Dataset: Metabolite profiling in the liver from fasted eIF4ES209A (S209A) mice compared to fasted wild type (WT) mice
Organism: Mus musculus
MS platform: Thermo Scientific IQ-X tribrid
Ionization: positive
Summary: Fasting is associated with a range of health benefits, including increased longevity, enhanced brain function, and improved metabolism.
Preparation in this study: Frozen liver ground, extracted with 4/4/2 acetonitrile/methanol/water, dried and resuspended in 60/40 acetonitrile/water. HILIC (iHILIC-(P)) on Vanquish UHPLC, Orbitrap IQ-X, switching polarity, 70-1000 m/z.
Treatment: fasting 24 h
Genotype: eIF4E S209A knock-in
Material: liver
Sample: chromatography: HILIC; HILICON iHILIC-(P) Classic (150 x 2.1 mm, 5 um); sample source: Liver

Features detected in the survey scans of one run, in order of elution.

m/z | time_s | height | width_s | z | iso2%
839.548 | 736 | 3.0e4 | 11 | - | -
85.076 | 736 | 2.6e4 | 88 | - | -
175.119 | 738 | 1.4e5 | 14 | - | -
121.966 | 738 | 1.2e5 | 91 | - | -
991.743 | 738 | 7.2e4 | 20 | - | -
835.154 | 738 | 6.6e4 | 11 | - | -
103.956 | 738 | 6.0e4 | 47 | - | -
881.884 | 738 | 5.5e4 | 20 | - | -
123.964 | 738 | 5.5e4 | 83 | - | -
793.748 | 738 | 4.6e4 | 19 | - | -
991.932 | 738 | 4.3e4 | 19 | - | -
116.002 | 738 | 2.7e4 | 88 | - | -
783.678 | 738 | 2.6e4 | 16 | - | -
940.052 | 738 | 2.4e4 | 14 | - | -
100.024 | 739 | 4.5e4 | 94 | - | -
881.718 | 741 | 1.2e5 | 11 | - | -
835.207 | 741 | 7.2e4 | 38 | - | -
881.495 | 741 | 7.0e4 | 21 | - | -
933.465 | 741 | 6.8e4 | 17 | - | -
142.948 | 741 | 6.6e4 | 32 | - | -
870.493 | 741 | 5.1e4 | 8 | - | -
233.915 | 741 | 4.6e4 | 86 | - | -
235.913 | 741 | 3.8e4 | 88 | - | -
793.797 | 741 | 3.8e4 | 29 | - | -
834.995 | 741 | 3.5e4 | 8 | - | -
105.954 | 741 | 3.0e4 | 52 | - | -
904.013 | 741 | 2.6e4 | 9 | - | -
325.213 | 742 | 3.0e4 | 61 | - | -
870.419 | 742 | 2.5e4 | 13 | - | -
933.347 | 744 | 9.0e4 | 17 | - | -
881.662 | 744 | 7.6e4 | 19 | - | -
933.406 | 744 | 7.0e4 | 17 | - | -
991.430 | 744 | 5.9e4 | 14 | - | -
405.200 | 744 | 5.9e4 | 30 | - | -
991.493 | 744 | 5.4e4 | 16 | - | -
139.018 | 744 | 5.0e4 | 91 | - | -
793.446 | 744 | 4.8e4 | 28 | - | -
933.642 | 744 | 4.1e4 | 35 | - | -
164.930 | 744 | 3.8e4 | 28 | - | -
933.170 | 744 | 3.8e4 | 25 | - | -
835.365 | 745 | 1.1e5 | 11 | - | -
991.806 | 745 | 6.3e4 | 25 | - | -
835.470 | 745 | 6.3e4 | 16 | - | -
793.497 | 745 | 5.6e4 | 25 | - | -
863.993 | 745 | 5.0e4 | 11 | - | -
835.523 | 745 | 4.2e4 | 17 | - | -
939.973 | 745 | 3.9e4 | 25 | - | -
839.440 | 745 | 3.8e4 | 17 | - | -
870.381 | 745 | 3.7e4 | 31 | - | -
925.707 | 745 | 3.3e4 | 11 | - | -
353.220 | 745 | 3.2e4 | 86 | - | -
445.165 | 745 | 3.0e4 | 30 | - | -
979.137 | 745 | 2.7e4 | 9 | - | -
979.261 | 747 | 6.6e4 | 20 | - | -
940.130 | 747 | 3.8e4 | 14 | - | -
870.455 | 747 | 2.4e4 | 9 | - | -
933.288 | 749 | 4.6e4 | 39 | - | -
355.155 | 749 | 3.7e4 | 24 | - | -
903.974 | 750 | 7.4e4 | 13 | - | -
189.135 | 750 | 5.9e4 | 13 | - | -
130.159 | 750 | 2.8e4 | 88 | - | -
903.894 | 750 | 2.4e4 | 13 | - | -
870.304 | 752 | 2.7e4 | 14 | - | -
128.954 | 753 | 8.2e4 | 30 | - | -
252.049 | 753 | 3.8e4 | 52 | - | -
120.972 | 753 | 2.6e4 | 27 | - | -
146.165 | 755 | 8.0e4 | 25 | - | -
793.698 | 755 | 4.6e4 | 30 | - | -
106.086 | 755 | 3.1e4 | 77 | - | -
421.174 | 755 | 2.8e4 | 28 | - | -
328.161 | 755 | 2.5e4 | 85 | - | -
203.007 | 755 | 2.4e4 | 32 | - | -
212.105 | 756 | 6.6e4 | 33 | - | -
137.065 | 756 | 4.1e4 | 85 | - | -
159.113 | 758 | 2.6e4 | 86 | - | -
252.163 | 761 | 1.3e5 | 11 | 2 | -
212.165 | 761 | 1.2e5 | 85 | - | -
117.066 | 761 | 4.5e4 | 86 | - | -
325.885 | 761 | 3.6e4 | 17 | - | -
278.862 | 763 | 7.9e4 | 14 | - | -
279.915 | 763 | 6.9e4 | 14 | - | -
300.844 | 763 | 5.4e4 | 20 | - | -
991.869 | 763 | 3.4e4 | 8 | - | -
308.186 | 763 | 3.1e4 | 86 | - | -
793.497 | 763 | 2.6e4 | 16 | - | -
514.859 | 764 | 1.4e5 | 9 | - | -
274.960 | 764 | 1.3e5 | 13 | - | -
310.202 | 764 | 1.1e5 | 82 | - | -
519.814 | 764 | 9.6e4 | 9 | - | -
497.832 | 764 | 9.1e4 | 9 | - | -
288.254 | 764 | 6.4e4 | 75 | - | -
524.770 | 764 | 6.0e4 | 11 | - | -
303.903 | 764 | 5.4e4 | 14 | - | -
259.937 | 764 | 5.4e4 | 11 | - | -
319.880 | 764 | 4.7e4 | 14 | - | -
502.788 | 764 | 4.2e4 | 9 | - | -
810.666 | 764 | 4.2e4 | 22 | - | -
754.758 | 764 | 4.0e4 | 6 | - | -
714.895 | 764 | 3.7e4 | 19 | - | -
839.405 | 764 | 3.6e4 | 19 | - | -
